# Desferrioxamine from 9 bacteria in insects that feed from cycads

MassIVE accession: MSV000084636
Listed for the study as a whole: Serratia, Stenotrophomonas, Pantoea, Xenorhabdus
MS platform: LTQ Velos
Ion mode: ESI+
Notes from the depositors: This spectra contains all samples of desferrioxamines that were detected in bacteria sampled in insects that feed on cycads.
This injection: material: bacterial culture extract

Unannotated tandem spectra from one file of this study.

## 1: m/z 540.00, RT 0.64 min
peak_list = [(183.0538,79),(211.0490,218),(308.1275,47),(312.1469,130),(330.1425,468),(393.1995,57),(421.1909,573),(427.1335,999),(478.1804,34),(504.1139,31),(522.1426,549)]

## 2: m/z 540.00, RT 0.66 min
peak_list = [(183.0986,89),(211.0077,240),(308.1212,38),(312.2149,136),(330.1259,524),(393.2352,62),(421.1743,612),(427.1435,999),(478.2345,41),(504.1461,37),(522.1301,590)]

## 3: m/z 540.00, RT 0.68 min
peak_list = [(183.0441,71),(210.9994,207),(308.1158,39),(312.1306,115),(330.1072,437),(393.1906,57),(421.1541,514),(427.1403,999),(478.1723,39),(522.1213,486)]

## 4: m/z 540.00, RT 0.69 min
peak_list = [(183.0312,78),(211.0045,222),(308.1316,44),(312.1246,121),(330.1367,473),(393.1671,61),(421.1691,556),(427.1237,999),(478.1272,33),(504.1216,33),(522.1226,524)]

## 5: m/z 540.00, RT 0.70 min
peak_list = [(183.0403,82),(211.0224,227),(308.1361,47),(312.1243,121),(330.1349,465),(393.1862,65),(421.1731,551),(427.1219,999),(427.7582,34),(478.1762,38),(522.1257,544)]

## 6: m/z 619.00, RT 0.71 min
peak_list = [(226.0547,91),(244.0819,217),(341.2096,44),(358.0818,35),(373.1635,98),(376.0822,223),(391.1546,534),(488.1197,46),(491.0606,70),(601.0940,999),(601.7166,76)]
